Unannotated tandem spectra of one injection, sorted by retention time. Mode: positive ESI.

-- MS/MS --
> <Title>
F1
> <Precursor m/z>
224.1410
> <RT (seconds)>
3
m/z | 相対強度
--- | ---
166.0575 | 14
165.0559 | 100
141.9589 | 6
121.0655 | 28
119.0511 | 5
101.9499 | 5
97.9688 | 10
93.0699 | 37
91.0524 | 5
79.0533 | 6

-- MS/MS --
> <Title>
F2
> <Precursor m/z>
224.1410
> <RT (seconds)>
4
m/z | 相対強度
--- | ---
167.9114 | 7
166.0581 | 6
165.0553 | 100
141.9585 | 5
121.0649 | 27
119.0481 | 5
101.9505 | 6
97.9682 | 9
93.0697 | 33
79.0563 | 5

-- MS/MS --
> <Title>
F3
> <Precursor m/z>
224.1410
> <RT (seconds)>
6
m/z | 相対強度
--- | ---
167.9133 | 4
166.0589 | 7
165.0551 | 100
141.9585 | 6
137.9659 | 6
121.0653 | 27
101.9504 | 6
97.9693 | 10
93.0710 | 27
79.0550 | 7

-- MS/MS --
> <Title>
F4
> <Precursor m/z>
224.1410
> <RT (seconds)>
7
m/z | 相対強度
--- | ---
166.0584 | 7
165.0554 | 100
141.9594 | 8
121.0655 | 28
119.0494 | 6
101.9496 | 11
97.9701 | 7
93.0702 | 40
91.0538 | 6
79.0550 | 5

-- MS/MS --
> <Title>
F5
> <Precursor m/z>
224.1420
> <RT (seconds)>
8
m/z | 相対強度
--- | ---
166.0588 | 15
165.0551 | 100
141.9574 | 4
121.0660 | 27
119.0482 | 5
97.9676 | 9
93.0707 | 31
79.0541 | 8

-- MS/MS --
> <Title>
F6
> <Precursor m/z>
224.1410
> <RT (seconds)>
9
m/z | 相対強度
--- | ---
167.9120 | 6
166.0575 | 12
165.0549 | 100
141.9604 | 6
121.0659 | 34
119.0500 | 4
101.9486 | 10
97.9692 | 7
93.0699 | 39
79.0540 | 8

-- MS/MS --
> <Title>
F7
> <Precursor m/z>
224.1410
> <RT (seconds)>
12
m/z | 相対強度
--- | ---
166.0574 | 10
165.0552 | 100
121.0652 | 31
119.0523 | 5
101.9501 | 8
97.9683 | 12
93.0702 | 29
79.0559 | 8
58.0644 | 5

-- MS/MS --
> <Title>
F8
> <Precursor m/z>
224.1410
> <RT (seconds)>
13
m/z | 相対強度
--- | ---
167.9140 | 6
166.0601 | 10
165.0553 | 100
141.9593 | 6
121.0653 | 30
101.9508 | 10
97.9701 | 8
93.0697 | 29
79.0543 | 8

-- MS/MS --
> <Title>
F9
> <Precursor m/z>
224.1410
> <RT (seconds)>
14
m/z | 相対強度
--- | ---
166.0565 | 9
165.0560 | 100
141.9595 | 6
121.0655 | 33
119.0481 | 5
101.9507 | 12
97.9671 | 11
93.0699 | 35
91.0527 | 6
79.0539 | 11

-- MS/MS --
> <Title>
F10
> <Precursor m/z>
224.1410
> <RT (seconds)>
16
m/z | 相対強度
--- | ---
167.9114 | 5
166.0584 | 11
165.0549 | 100
141.9576 | 6
121.0655 | 28
101.9492 | 6
97.9697 | 9
93.0715 | 26
79.0545 | 6

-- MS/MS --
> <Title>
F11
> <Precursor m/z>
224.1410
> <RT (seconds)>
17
m/z | 相対強度
--- | ---
166.0595 | 9
165.0553 | 100
141.9584 | 8
121.0656 | 30
119.0489 | 5
101.9502 | 11
97.9700 | 12
93.0710 | 29
79.0551 | 5

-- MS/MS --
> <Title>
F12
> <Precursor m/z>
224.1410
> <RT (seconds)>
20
m/z | 相対強度
--- | ---
166.0581 | 12
165.0555 | 100
141.9578 | 5
137.9649 | 4
121.0653 | 28
119.0498 | 6
101.9505 | 12
97.9680 | 10
93.0699 | 27
79.0540 | 9

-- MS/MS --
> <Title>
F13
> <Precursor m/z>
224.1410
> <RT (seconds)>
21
m/z | 相対強度
--- | ---
166.0593 | 6
165.0555 | 100
141.9583 | 4
122.0705 | 5
121.0654 | 31
101.9516 | 15
97.9681 | 11
93.0696 | 31
79.0558 | 10

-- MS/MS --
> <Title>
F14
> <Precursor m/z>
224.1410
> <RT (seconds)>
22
m/z | 相対強度
--- | ---
166.9588 | 15
166.0610 | 8
165.0548 | 100
146.9930 | 8
138.9675 | 6
121.0651 | 25
101.9502 | 6
93.0706 | 25
79.0545 | 10
58.0656 | 5

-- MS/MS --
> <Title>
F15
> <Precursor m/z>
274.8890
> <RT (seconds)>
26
m/z | 相対強度
--- | ---
234.9913 | 22
143.9499 | 4
124.9227 | 26
122.9254 | 100

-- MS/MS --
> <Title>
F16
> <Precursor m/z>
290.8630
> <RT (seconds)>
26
m/z | 相対強度
--- | ---
272.0737 | 27
259.0935 | 22
251.0484 | 27
249.0393 | 27
211.0794 | 30
211.0674 | 31
173.9601 | 24
165.0641 | 33
139.0387 | 64
122.9257 | 100

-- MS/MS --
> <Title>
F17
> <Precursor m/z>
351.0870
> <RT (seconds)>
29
m/z | 相対強度
--- | ---
318.1359 | 26
317.1339 | 100
299.1149 | 20
269.1140 | 92
256.0797 | 22
245.0512 | 43
208.0622 | 34
174.0810 | 21
174.0729 | 37
127.0408 | 28

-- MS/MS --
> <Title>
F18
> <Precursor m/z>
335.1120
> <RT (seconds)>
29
m/z | 相対強度
--- | ---
253.1190 | 100
200.9783 | 22
199.9725 | 19
175.1077 | 15
145.0542 | 17
127.0389 | 25
114.0556 | 16
112.0755 | 25
109.0277 | 21
97.0298 | 30

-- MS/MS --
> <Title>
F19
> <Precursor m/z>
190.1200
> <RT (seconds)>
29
m/z | 相対強度
--- | ---
172.0976 | 21
149.0269 | 17
130.0869 | 62
129.0552 | 5
128.0723 | 5
111.0443 | 9
102.0555 | 100
100.0764 | 5
95.0491 | 5
84.0818 | 12

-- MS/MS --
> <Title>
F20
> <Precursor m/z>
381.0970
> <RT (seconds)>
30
m/z | 相対強度
--- | ---
364.1215 | 22
306.9896 | 40
297.1473 | 22
288.9801 | 49
270.9712 | 54
252.8253 | 26
219.0258 | 76
212.0427 | 26
201.9536 | 26
201.0141 | 100

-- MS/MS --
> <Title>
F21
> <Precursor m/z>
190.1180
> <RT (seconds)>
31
m/z | 相対強度
--- | ---
174.1513 | 13
172.0963 | 48
164.0703 | 18
150.9518 | 75
135.9273 | 19
135.0443 | 100
132.9401 | 42
130.0880 | 31
102.9284 | 18
102.0550 | 28

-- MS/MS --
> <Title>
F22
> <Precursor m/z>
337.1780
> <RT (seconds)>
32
m/z | 相対強度
--- | ---
319.1512 | 21
302.1424 | 16
301.1395 | 100
283.1278 | 17
261.9828 | 20
256.0816 | 26
253.1185 | 84
238.0713 | 25
208.0604 | 55
158.0814 | 68

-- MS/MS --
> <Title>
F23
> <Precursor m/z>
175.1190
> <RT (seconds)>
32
m/z | 相対強度
--- | ---
159.0860 | 10
158.0813 | 100
137.0025 | 5
130.0514 | 15
129.1023 | 25
116.0062 | 12
107.0007 | 17
97.9952 | 9
84.0446 | 29

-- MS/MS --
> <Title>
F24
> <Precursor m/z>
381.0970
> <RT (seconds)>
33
m/z | 相対強度
--- | ---
306.9954 | 68
306.9495 | 46
288.0381 | 54
277.0351 | 56
240.9836 | 84
219.0284 | 61
201.0152 | 81
191.0364 | 41
188.0328 | 41
153.0179 | 100

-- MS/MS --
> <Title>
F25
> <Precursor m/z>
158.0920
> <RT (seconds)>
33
m/z | 相対強度
--- | ---
130.0863 | 11
116.0057 | 73
111.0920 | 28
108.9959 | 9
107.9979 | 13
107.0003 | 100
97.9955 | 50
86.0040 | 18
85.0300 | 8
76.9984 | 14

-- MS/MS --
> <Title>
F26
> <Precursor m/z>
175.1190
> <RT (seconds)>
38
m/z | 相対強度
--- | ---
158.0809 | 24
137.0031 | 30
134.9567 | 21
130.0519 | 7
116.0056 | 78
107.9991 | 10
107.0003 | 100
97.9941 | 66
86.0039 | 15
84.0445 | 14

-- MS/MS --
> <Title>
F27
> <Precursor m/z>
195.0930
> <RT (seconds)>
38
m/z | 相対強度
--- | ---
139.0674 | 13
138.0665 | 100
136.9306 | 6
134.9549 | 24
133.9486 | 28
118.9253 | 22
115.9376 | 7
113.9642 | 12
110.0710 | 9
72.9366 | 5

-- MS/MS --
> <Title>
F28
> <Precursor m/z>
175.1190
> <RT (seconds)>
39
m/z | 相対強度
--- | ---
158.0809 | 28
137.0022 | 24
134.9568 | 29
117.0035 | 12
116.0061 | 98
107.0002 | 100
97.9948 | 49
86.0051 | 14
84.0450 | 7
79.0208 | 10

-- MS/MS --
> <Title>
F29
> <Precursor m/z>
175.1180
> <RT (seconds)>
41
m/z | 相対強度
--- | ---
158.0832 | 20
137.0007 | 26
134.9564 | 30
116.0063 | 82
108.9957 | 9
107.0007 | 100
98.9913 | 11
97.9951 | 48
86.0038 | 11
76.9986 | 10

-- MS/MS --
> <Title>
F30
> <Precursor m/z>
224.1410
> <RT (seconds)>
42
m/z | 相対強度
--- | ---
166.0582 | 10
165.0551 | 100
121.0650 | 30
93.0702 | 34
79.0539 | 8

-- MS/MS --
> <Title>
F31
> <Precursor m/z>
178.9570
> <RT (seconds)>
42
m/z | 相対強度
--- | ---
165.0551 | 52
147.0444 | 24
139.0025 | 11
136.0764 | 100
134.9572 | 17
123.0449 | 47
119.0500 | 32
107.0014 | 8
97.9684 | 11
91.0547 | 10

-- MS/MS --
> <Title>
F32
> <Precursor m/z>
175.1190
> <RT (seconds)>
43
m/z | 相対強度
--- | ---
159.0844 | 10
158.0815 | 100
130.0501 | 18
129.1025 | 24
84.0448 | 32

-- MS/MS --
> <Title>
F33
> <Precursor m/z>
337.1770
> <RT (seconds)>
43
m/z | 相対強度
--- | ---
319.1490 | 21
302.1418 | 17
301.1392 | 100
283.1288 | 17
261.9822 | 17
256.0809 | 26
253.1181 | 90
238.0715 | 26
208.0605 | 59
158.0818 | 75

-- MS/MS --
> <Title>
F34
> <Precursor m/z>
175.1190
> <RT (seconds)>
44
m/z | 相対強度
--- | ---
159.0858 | 12
158.0811 | 100
137.0011 | 9
134.9563 | 9
130.0500 | 20
129.1027 | 25
116.0059 | 35
107.0007 | 26
97.9942 | 16
84.0447 | 33

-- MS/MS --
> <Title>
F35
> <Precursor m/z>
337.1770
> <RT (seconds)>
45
m/z | 相対強度
--- | ---
319.1512 | 21
302.1428 | 18
301.1389 | 100
283.1289 | 19
261.9870 | 23
256.0825 | 22
253.1184 | 89
238.0702 | 26
208.0605 | 59
158.0818 | 67

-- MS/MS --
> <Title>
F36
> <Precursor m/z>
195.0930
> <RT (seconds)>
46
m/z | 相対強度
--- | ---
139.0695 | 8
138.0671 | 100
135.0436 | 9
134.9563 | 26
133.9496 | 50
118.9258 | 23
115.9364 | 6
113.9636 | 17
110.0713 | 4
72.9375 | 5

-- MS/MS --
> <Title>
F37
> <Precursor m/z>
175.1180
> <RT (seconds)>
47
m/z | 相対強度
--- | ---
158.0825 | 98
137.0046 | 27
134.9576 | 24
130.0508 | 13
129.1031 | 23
116.0057 | 100
107.0008 | 89
97.9941 | 60
86.0029 | 16
84.0451 | 33

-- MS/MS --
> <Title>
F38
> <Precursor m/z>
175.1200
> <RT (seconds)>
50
m/z | 相対強度
--- | ---
158.0809 | 59
137.0045 | 26
134.9556 | 30
117.9330 | 18
116.0060 | 100
115.9389 | 13
107.0012 | 88
97.9948 | 69
86.0050 | 25
77.0000 | 18

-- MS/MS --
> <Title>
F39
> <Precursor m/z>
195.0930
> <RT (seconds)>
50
m/z | 相対強度
--- | ---
139.0701 | 6
138.0666 | 100
136.9340 | 5
135.9469 | 8
135.0439 | 6
134.9562 | 21
133.9488 | 36
118.9251 | 21
115.9383 | 8
113.9653 | 9

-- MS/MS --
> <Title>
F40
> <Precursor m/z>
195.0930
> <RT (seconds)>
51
m/z | 相対強度
--- | ---
139.0683 | 7
138.0667 | 100
136.9319 | 5
134.9556 | 24
133.9484 | 47
118.9259 | 34
115.9370 | 6
113.9639 | 14
110.0719 | 12
72.9377 | 8

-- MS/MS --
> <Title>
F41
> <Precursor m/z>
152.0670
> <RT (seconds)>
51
m/z | 相対強度
--- | ---
136.0366 | 8
136.0161 | 5
135.0311 | 90
114.9665 | 5
113.9641 | 100
110.0348 | 29
72.9373 | 54

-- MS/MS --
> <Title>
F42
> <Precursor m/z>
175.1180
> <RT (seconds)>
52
m/z | 相対強度
--- | ---
158.0819 | 25
137.0026 | 25
134.9557 | 31
117.9359 | 17
116.0065 | 90
107.0004 | 100
97.9944 | 50
96.9616 | 31
86.0073 | 21
79.0205 | 16

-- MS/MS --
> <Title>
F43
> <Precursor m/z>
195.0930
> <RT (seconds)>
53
m/z | 相対強度
--- | ---
139.0713 | 6
138.0672 | 100
136.9308 | 5
135.0444 | 9
134.9565 | 21
133.9487 | 45
118.9241 | 28
115.9390 | 8
113.9639 | 14
110.0714 | 6

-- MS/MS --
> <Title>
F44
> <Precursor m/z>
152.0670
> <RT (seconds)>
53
m/z | 相対強度
--- | ---
136.0737 | 5
135.0311 | 25
113.9636 | 100
112.9717 | 5
111.9684 | 6
72.9372 | 50
70.9582 | 4

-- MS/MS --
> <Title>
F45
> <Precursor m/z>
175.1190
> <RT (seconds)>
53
m/z | 相対強度
--- | ---
158.0820 | 71
137.0009 | 28
134.9550 | 42
117.9347 | 30
116.0056 | 89
107.0008 | 100
97.9942 | 61
96.9623 | 25
84.0437 | 26
76.9967 | 22

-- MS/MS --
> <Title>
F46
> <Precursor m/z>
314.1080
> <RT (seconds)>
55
m/z | 相対強度
--- | ---
296.0813 | 9
178.0714 | 4
164.0565 | 5
137.0646 | 8
136.0625 | 100
97.0289 | 36

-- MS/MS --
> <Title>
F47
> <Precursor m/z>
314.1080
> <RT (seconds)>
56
m/z | 相対強度
--- | ---
296.0804 | 8
178.0727 | 4
164.0579 | 5
137.0642 | 7
136.0624 | 100
97.0288 | 38

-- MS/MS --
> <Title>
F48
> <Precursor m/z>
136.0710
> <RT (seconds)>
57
m/z | 相対強度
--- | ---
121.9717 | 8
119.0355 | 31
116.0031 | 35
107.0010 | 65
98.9826 | 12
98.9603 | 100
97.9934 | 28
96.9611 | 51
86.0022 | 37
76.9993 | 11

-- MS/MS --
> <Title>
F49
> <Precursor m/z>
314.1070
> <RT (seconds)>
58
m/z | 相対強度
--- | ---
296.0813 | 8
179.0368 | 4
164.0573 | 5
153.0170 | 7
143.0171 | 5
136.0623 | 100
97.0291 | 43

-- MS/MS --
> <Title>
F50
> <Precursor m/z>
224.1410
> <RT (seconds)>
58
m/z | 相対強度
--- | ---
166.0589 | 7
165.0545 | 100
133.9498 | 5
121.0645 | 27
101.9482 | 7
97.9686 | 10
93.0697 | 25
79.0551 | 8

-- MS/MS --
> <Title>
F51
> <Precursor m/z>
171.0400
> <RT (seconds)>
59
m/z | 相対強度
--- | ---
153.0190 | 80
130.9661 | 85
128.9513 | 50
127.0395 | 44
125.0226 | 18
112.9564 | 100
109.0287 | 49
107.0131 | 22
96.9615 | 87
89.9399 | 82

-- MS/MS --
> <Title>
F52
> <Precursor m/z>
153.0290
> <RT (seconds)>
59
m/z | 相対強度
--- | ---
125.0238 | 35
113.9643 | 100
111.9678 | 4
106.9996 | 5
79.0174 | 10
72.9372 | 50

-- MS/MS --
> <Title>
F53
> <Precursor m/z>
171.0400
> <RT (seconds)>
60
m/z | 相対強度
--- | ---
153.0186 | 100
130.9669 | 61
128.9510 | 43
127.0399 | 55
125.0238 | 35
112.9567 | 59
109.0288 | 71
107.0134 | 25
96.9611 | 61
89.9404 | 63

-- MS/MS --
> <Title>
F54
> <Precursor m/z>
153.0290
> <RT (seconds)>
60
m/z | 相対強度
--- | ---
125.0244 | 43
114.9658 | 7
113.9638 | 100
111.9693 | 6
107.0011 | 8
79.0177 | 13
72.9374 | 58

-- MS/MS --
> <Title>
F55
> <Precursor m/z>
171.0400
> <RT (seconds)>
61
m/z | 相対強度
--- | ---
153.0187 | 94
130.9669 | 100
128.9513 | 64
127.0398 | 58
125.0235 | 37
112.9564 | 95
109.0289 | 74
107.0127 | 38
96.9617 | 81
89.9403 | 98

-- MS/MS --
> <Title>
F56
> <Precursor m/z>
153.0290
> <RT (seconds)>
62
m/z | 相対強度
--- | ---
125.0235 | 27
113.9641 | 100
107.0131 | 4
79.0181 | 10
72.9370 | 46

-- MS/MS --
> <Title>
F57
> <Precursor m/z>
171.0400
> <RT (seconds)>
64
m/z | 相対強度
--- | ---
153.0191 | 100
130.9669 | 25
127.0400 | 54
125.0235 | 28
112.9567 | 23
109.0288 | 58
107.0134 | 30
96.9614 | 21
89.9405 | 17
81.0334 | 15

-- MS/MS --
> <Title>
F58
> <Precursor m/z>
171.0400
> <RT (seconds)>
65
m/z | 相対強度
--- | ---
153.0189 | 100
130.9666 | 17
127.0396 | 50
125.0235 | 33
112.9565 | 18
109.0290 | 59
107.0133 | 28
96.9612 | 18
89.9406 | 13
81.0343 | 13

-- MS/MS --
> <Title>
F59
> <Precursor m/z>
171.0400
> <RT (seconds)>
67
m/z | 相対強度
--- | ---
153.0187 | 100
130.9667 | 45
128.9509 | 23
127.0387 | 47
125.0227 | 25
112.9574 | 44
109.0290 | 51
107.0128 | 25
96.9614 | 33
89.9399 | 42

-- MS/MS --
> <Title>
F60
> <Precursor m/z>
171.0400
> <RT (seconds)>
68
m/z | 相対強度
--- | ---
153.0193 | 82
130.9669 | 100
128.9517 | 55
127.0395 | 37
125.0238 | 20
112.9560 | 96
109.0291 | 46
107.0131 | 28
96.9613 | 74
89.9397 | 96

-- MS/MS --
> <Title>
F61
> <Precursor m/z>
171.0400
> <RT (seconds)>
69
m/z | 相対強度
--- | ---
153.0188 | 57
130.9667 | 99
128.9513 | 42
127.0403 | 25
113.9621 | 10
112.9566 | 100
109.0291 | 28
107.0114 | 12
96.9619 | 68
89.9400 | 96

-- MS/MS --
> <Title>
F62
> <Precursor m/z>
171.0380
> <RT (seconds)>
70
m/z | 相対強度
--- | ---
153.0186 | 34
130.9671 | 92
128.9505 | 41
127.0392 | 13
112.9563 | 100
109.0290 | 16
97.9633 | 10
96.9611 | 66
89.9403 | 97
71.9287 | 10

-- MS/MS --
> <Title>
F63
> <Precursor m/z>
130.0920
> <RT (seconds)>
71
m/z | 相対強度
--- | ---
122.9619 | 6
113.9642 | 63
112.9583 | 14
112.0760 | 12
108.0171 | 6
96.9613 | 29
89.9419 | 8
85.0284 | 100
84.0439 | 12
72.9368 | 41

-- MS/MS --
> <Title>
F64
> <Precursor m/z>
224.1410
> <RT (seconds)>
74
m/z | 相対強度
--- | ---
178.0821 | 6
166.0581 | 14
165.0555 | 100
139.0368 | 6
121.0649 | 34
119.0469 | 6
101.9499 | 9
97.9690 | 13
93.0705 | 26
79.0559 | 7

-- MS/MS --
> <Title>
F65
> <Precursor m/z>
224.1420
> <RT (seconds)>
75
m/z | 相対強度
--- | ---
166.0577 | 11
165.0559 | 100
141.9556 | 5
137.9648 | 5
121.0656 | 29
113.9635 | 14
101.9502 | 13
97.9697 | 12
93.0699 | 25
79.0552 | 5

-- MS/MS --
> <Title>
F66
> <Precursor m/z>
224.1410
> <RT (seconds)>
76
m/z | 相対強度
--- | ---
166.0589 | 10
165.0556 | 100
141.9567 | 9
121.0648 | 31
113.9624 | 6
101.9494 | 10
97.9686 | 8
93.0708 | 31
79.0542 | 8

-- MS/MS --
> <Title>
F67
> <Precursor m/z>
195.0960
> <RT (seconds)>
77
m/z | 相対強度
--- | ---
181.0966 | 22
163.0867 | 37
138.0664 | 100
135.0915 | 15
135.0454 | 13
134.9570 | 11
133.9486 | 29
121.0768 | 15
118.9244 | 17
113.9649 | 23

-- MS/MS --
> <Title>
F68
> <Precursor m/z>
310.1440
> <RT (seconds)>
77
m/z | 相対強度
--- | ---
293.1170 | 9
292.1175 | 100
265.1234 | 13
264.1223 | 87
244.0931 | 15
230.9187 | 14
178.0873 | 19
166.0861 | 35
132.0811 | 24
120.0812 | 28

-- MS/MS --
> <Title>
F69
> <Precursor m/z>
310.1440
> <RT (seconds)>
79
m/z | 相対強度
--- | ---
293.1213 | 35
292.1183 | 100
264.1219 | 71
246.1119 | 27
230.9161 | 27
178.0851 | 16
166.0874 | 40
161.0686 | 18
132.0831 | 24
120.0808 | 29

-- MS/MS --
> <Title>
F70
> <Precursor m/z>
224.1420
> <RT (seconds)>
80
m/z | 相対強度
--- | ---
166.0595 | 10
165.0544 | 100
141.9582 | 8
122.0688 | 6
121.0654 | 26
101.9497 | 9
97.9704 | 15
93.0699 | 52
79.0546 | 8
58.0655 | 5

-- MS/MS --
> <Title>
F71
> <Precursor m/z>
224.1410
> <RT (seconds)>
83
m/z | 相対強度
--- | ---
167.0571 | 4
166.0522 | 27
165.0543 | 100
141.9605 | 9
136.0404 | 13
121.0653 | 31
97.9701 | 18
93.0703 | 37
79.0549 | 8
60.0808 | 4

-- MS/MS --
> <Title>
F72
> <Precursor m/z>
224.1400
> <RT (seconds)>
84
m/z | 相対強度
--- | ---
166.0580 | 10
165.0548 | 100
141.9571 | 6
121.0652 | 28
101.9512 | 8
97.9691 | 17
93.0695 | 39
79.0550 | 14
60.0809 | 4

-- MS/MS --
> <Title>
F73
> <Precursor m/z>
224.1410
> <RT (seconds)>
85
m/z | 相対強度
--- | ---
182.9632 | 6
166.0618 | 7
165.0553 | 100
141.9593 | 9
138.9754 | 4
121.0651 | 28
101.9480 | 4
97.9680 | 16
93.0702 | 33
79.0533 | 7

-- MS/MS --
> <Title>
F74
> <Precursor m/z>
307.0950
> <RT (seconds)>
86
m/z | 相対強度
--- | ---
230.9130 | 36
223.9394 | 5
221.9818 | 5
212.9079 | 5
181.0494 | 8
168.9159 | 15
163.0361 | 6
140.0438 | 6
139.0395 | 100
127.0366 | 6

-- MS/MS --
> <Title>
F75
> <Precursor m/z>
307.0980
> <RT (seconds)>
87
m/z | 相対強度
--- | ---
230.9270 | 5
230.9115 | 16
181.0493 | 14
169.0506 | 5
168.9181 | 7
163.0405 | 12
140.0412 | 8
139.0397 | 100

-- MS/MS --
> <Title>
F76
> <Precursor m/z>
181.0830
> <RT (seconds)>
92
m/z | 相対強度
--- | ---
163.0617 | 70
163.0407 | 100
153.0536 | 15
141.9588 | 34
138.0669 | 45
137.0837 | 28
135.0666 | 19
135.0445 | 29
110.0727 | 14
97.9695 | 88

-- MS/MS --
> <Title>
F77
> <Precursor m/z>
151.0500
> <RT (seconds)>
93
m/z | 相対強度
--- | ---
133.0282 | 20
125.0590 | 5
124.0473 | 5
123.0445 | 62
113.9642 | 100
111.9688 | 7
77.0396 | 4
72.9373 | 52
70.9412 | 4

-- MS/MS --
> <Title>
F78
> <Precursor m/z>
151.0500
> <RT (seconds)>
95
m/z | 相対強度
--- | ---
136.0401 | 7
133.0300 | 7
123.0450 | 16
113.9642 | 100
111.9704 | 9
72.9371 | 49

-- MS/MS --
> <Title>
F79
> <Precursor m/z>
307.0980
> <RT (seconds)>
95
m/z | 相対強度
--- | ---
181.0502 | 11
163.0397 | 10
151.0394 | 7
140.0438 | 8
139.0396 | 100

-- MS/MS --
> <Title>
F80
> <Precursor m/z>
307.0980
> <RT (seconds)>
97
m/z | 相対強度
--- | ---
181.0504 | 11
169.0500 | 6
163.0400 | 9
151.0397 | 6
140.0418 | 11
139.0397 | 100

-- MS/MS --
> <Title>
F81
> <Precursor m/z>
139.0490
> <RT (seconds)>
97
m/z | 相対強度
--- | ---
121.9729 | 13
121.0761 | 32
121.0304 | 20
111.0440 | 22
109.0758 | 13
102.0130 | 83
100.9570 | 29
98.9866 | 24
98.9610 | 100
86.0039 | 15

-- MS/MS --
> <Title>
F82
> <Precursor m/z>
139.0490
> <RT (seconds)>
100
m/z | 相対強度
--- | ---
121.9719 | 14
121.0304 | 14
115.0555 | 18
111.0449 | 21
102.0131 | 100
100.9568 | 30
98.9846 | 31
98.9613 | 77
97.9693 | 14
86.0048 | 18

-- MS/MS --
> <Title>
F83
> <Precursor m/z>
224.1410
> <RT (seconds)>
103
m/z | 相対強度
--- | ---
166.0612 | 8
166.0503 | 10
165.0553 | 100
141.9595 | 9
121.0651 | 26
119.0494 | 4
101.9500 | 10
97.9699 | 16
93.0697 | 29
79.0547 | 9

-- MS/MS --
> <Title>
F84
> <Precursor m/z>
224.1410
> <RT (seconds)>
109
m/z | 相対強度
--- | ---
166.0589 | 12
165.0554 | 100
121.0655 | 27
119.0509 | 7
97.9679 | 8
93.0705 | 34
79.0549 | 8

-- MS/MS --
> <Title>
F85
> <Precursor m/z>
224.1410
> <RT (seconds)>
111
m/z | 相対強度
--- | ---
166.0569 | 18
165.0559 | 100
141.9581 | 8
138.0053 | 5
128.0723 | 5
121.0651 | 32
101.9523 | 5
97.9699 | 8
93.0695 | 37
79.0537 | 11

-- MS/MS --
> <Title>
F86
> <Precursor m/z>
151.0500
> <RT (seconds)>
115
m/z | 相対強度
--- | ---
135.0449 | 8
133.0292 | 48
125.0590 | 10
124.0492 | 7
123.0449 | 100
113.9642 | 63
105.0338 | 7
95.0492 | 9
77.0384 | 9
72.9371 | 29

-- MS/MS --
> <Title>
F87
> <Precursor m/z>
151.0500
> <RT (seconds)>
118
m/z | 相対強度
--- | ---
123.0437 | 12
113.9641 | 100
111.9691 | 9
72.9376 | 42

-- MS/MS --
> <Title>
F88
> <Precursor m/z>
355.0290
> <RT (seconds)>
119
m/z | 相対強度
--- | ---
279.0515 | 27
216.0552 | 11
169.0505 | 4
164.0439 | 8
163.0400 | 100
153.0189 | 19
145.0303 | 5
139.0381 | 5
135.0435 | 10
89.0397 | 4

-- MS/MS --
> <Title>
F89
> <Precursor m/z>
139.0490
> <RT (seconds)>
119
m/z | 相対強度
--- | ---
121.0294 | 35
111.0475 | 29
111.0382 | 23
102.0134 | 100
100.9582 | 42
98.9841 | 30
98.9622 | 80
93.0331 | 21
65.0384 | 13
60.9864 | 10

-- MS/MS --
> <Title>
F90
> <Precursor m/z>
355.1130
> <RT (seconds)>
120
m/z | 相対強度
--- | ---
279.0504 | 35
232.0098 | 11
216.0559 | 12
164.0464 | 10
163.0402 | 100
153.0201 | 14
152.0485 | 10
139.0383 | 16
135.0452 | 9
123.0446 | 25

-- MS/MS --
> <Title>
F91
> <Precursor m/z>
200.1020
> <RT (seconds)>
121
m/z | 相対強度
--- | ---
160.9902 | 17
158.9620 | 17
140.9543 | 17
139.0390 | 13
117.9350 | 64
116.9608 | 8
116.9294 | 12
96.9614 | 100
84.9613 | 11
72.9376 | 10

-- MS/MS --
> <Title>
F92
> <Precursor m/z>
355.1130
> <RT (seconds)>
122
m/z | 相対強度
--- | ---
193.0507 | 11
164.0448 | 9
163.0401 | 100
153.0190 | 10
145.0303 | 6
135.0468 | 13
117.0319 | 8
89.0402 | 7

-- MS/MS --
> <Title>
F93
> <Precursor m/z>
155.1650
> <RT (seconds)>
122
m/z | 相対強度
--- | ---
114.9661 | 5
113.9642 | 81
83.0857 | 13
73.0765 | 100
72.9375 | 38

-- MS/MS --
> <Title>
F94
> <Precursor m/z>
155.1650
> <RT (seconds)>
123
m/z | 相対強度
--- | ---
115.9644 | 6
114.9661 | 5
113.9642 | 100
96.9616 | 4
83.0853 | 9
73.0761 | 64
72.9372 | 48

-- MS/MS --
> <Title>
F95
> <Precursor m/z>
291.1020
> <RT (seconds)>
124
m/z | 相対強度
--- | ---
207.0656 | 15
165.0553 | 21
147.0447 | 17
140.0430 | 8
139.0736 | 4
139.0397 | 100
123.0448 | 45

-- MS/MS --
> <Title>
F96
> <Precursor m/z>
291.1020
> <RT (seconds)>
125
m/z | 相対強度
--- | ---
207.0655 | 15
165.0552 | 20
147.0446 | 16
140.0429 | 8
139.0739 | 5
139.0397 | 100
123.0447 | 44

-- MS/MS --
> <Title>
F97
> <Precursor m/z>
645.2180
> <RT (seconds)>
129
m/z | 相対強度
--- | ---
472.0961 | 5
471.0923 | 21
319.0818 | 19
301.0702 | 7
195.0882 | 16
176.1112 | 9
175.1084 | 100

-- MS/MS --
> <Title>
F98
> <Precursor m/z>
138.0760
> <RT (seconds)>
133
m/z | 相対強度
--- | ---
123.0428 | 18
122.0246 | 14
111.0746 | 5
111.0548 | 7
110.0717 | 100
109.0402 | 14
98.9614 | 9
94.0301 | 7
83.0612 | 28
69.0456 | 20

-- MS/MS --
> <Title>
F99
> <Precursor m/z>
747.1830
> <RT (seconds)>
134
m/z | 相対強度
--- | ---
427.1017 | 27
409.0907 | 29
305.0669 | 20
301.0709 | 24
290.0735 | 19
289.0711 | 100
287.0557 | 22
247.0603 | 33
151.0396 | 21
139.0397 | 36

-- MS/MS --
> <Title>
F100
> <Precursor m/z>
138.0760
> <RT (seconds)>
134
m/z | 相対強度
--- | ---
123.0438 | 22
122.0242 | 17
111.0443 | 9
110.0719 | 100
109.0398 | 9
98.9841 | 10
98.9613 | 21
94.0273 | 11
83.0607 | 28
69.0447 | 21

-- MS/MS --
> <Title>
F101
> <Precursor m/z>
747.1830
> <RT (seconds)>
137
m/z | 相対強度
--- | ---
443.0978 | 71
425.0889 | 66
317.0657 | 50
305.0657 | 79
289.0704 | 37
287.0551 | 100
275.0552 | 47
139.0401 | 35
127.0391 | 49
123.0445 | 33

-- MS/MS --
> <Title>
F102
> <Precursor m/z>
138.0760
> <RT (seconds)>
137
m/z | 相対強度
--- | ---
123.0436 | 20
121.0310 | 11
111.0585 | 10
111.0432 | 17
110.0714 | 100
109.0389 | 18
100.9568 | 12
98.9855 | 20
98.9611 | 68
83.0613 | 19

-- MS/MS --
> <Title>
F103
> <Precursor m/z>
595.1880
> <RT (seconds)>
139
m/z | 相対強度
--- | ---
577.1541 | 35
559.1473 | 25
541.1352 | 28
511.1227 | 23
458.1175 | 25
457.1125 | 100
439.1012 | 24
427.1040 | 31
409.0902 | 24
379.0818 | 24

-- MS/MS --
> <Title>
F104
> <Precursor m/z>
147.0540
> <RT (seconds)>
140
m/z | 相対強度
--- | ---
120.0530 | 8
119.0496 | 100
91.0546 | 38

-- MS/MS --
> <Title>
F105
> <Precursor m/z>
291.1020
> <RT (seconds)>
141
m/z | 相対強度
--- | ---
207.0660 | 15
165.0551 | 21
147.0446 | 17
140.0432 | 8
139.0399 | 100
123.0448 | 42

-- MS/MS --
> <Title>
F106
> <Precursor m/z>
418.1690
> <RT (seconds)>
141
m/z | 相対強度
--- | ---
401.1427 | 6
400.1398 | 23
355.0822 | 9
327.0866 | 13
274.1085 | 6
262.1080 | 18
251.1107 | 13
250.1077 | 100
205.0499 | 19
139.0390 | 5

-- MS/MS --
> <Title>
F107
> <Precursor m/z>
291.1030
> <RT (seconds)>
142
m/z | 相対強度
--- | ---
207.0659 | 14
165.0555 | 21
147.0449 | 16
140.0430 | 8
139.0748 | 5
139.0400 | 100
123.0449 | 44

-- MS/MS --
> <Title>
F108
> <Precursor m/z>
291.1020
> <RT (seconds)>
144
m/z | 相対強度
--- | ---
207.0653 | 14
165.0550 | 22
147.0452 | 15
140.0432 | 10
139.0398 | 100
123.0449 | 44

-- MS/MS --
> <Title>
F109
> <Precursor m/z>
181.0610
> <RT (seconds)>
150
m/z | 相対強度
--- | ---
181.0571 | 7
163.0387 | 34
141.9581 | 45
135.0449 | 20
113.9644 | 11
100.9323 | 12
98.9722 | 7
98.9604 | 15
97.9695 | 100
95.9727 | 9

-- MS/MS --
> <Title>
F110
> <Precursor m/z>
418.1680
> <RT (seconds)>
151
m/z | 相対強度
--- | ---
400.1389 | 13
327.0855 | 6
262.1086 | 10
251.1110 | 15
250.1073 | 100
205.0498 | 16

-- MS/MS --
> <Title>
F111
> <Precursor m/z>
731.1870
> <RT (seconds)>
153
m/z | 相対強度
--- | ---
427.1037 | 36
409.0914 | 88
301.0710 | 44
289.0708 | 100
287.0546 | 32
275.0558 | 41
247.0603 | 39
139.0396 | 36
127.0397 | 43
123.0443 | 35

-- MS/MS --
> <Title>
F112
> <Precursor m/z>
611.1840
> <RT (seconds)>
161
m/z | 相対強度
--- | ---
595.1604 | 10
304.0522 | 16
303.0611 | 33
303.0472 | 100
287.0493 | 8
282.0936 | 10
250.1063 | 14
153.0233 | 11
139.0414 | 26
139.0332 | 9

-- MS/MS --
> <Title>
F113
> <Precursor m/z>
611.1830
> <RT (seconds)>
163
m/z | 相対強度
--- | ---
413.0903 | 30
304.0577 | 18
303.0503 | 100
287.0578 | 31
275.0562 | 19
263.0656 | 21
263.0516 | 70
175.1107 | 17
153.0194 | 17
139.0392 | 26

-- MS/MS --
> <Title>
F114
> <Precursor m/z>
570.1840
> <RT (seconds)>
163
m/z | 相対強度
--- | ---
400.1390 | 18
282.0981 | 4
263.1110 | 9
262.1076 | 47
251.1111 | 15
250.1075 | 100
205.0493 | 11

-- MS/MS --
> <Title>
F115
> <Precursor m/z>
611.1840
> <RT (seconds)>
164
m/z | 相対強度
--- | ---
575.1163 | 14
443.1023 | 11
304.0508 | 25
303.0521 | 100
287.0554 | 37
275.0554 | 14
263.0527 | 38
163.0397 | 11
153.0198 | 20
139.0395 | 31

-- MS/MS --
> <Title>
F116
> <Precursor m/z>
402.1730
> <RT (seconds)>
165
m/z | 相対強度
--- | ---
384.1422 | 24
361.0032 | 24
317.9815 | 9
262.1075 | 21
251.1111 | 24
250.1078 | 100
248.0057 | 9
205.0504 | 34
139.0380 | 12
123.0438 | 15

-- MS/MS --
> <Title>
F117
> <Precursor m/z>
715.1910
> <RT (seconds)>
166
m/z | 相対強度
--- | ---
547.1203 | 34
487.0329 | 36
393.0967 | 40
289.0722 | 80
287.0547 | 37
275.0535 | 60
273.0763 | 100
139.0386 | 46
123.0442 | 31
107.0481 | 37

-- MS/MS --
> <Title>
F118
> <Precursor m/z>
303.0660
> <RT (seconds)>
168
m/z | 相対強度
--- | ---
287.0555 | 21
203.0343 | 13
180.0378 | 9
179.0345 | 100
177.0546 | 6
161.0226 | 6
153.0184 | 43
139.0395 | 10
133.0276 | 6
111.0097 | 6

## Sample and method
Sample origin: Camellia sinensis
Material: green tea
Study: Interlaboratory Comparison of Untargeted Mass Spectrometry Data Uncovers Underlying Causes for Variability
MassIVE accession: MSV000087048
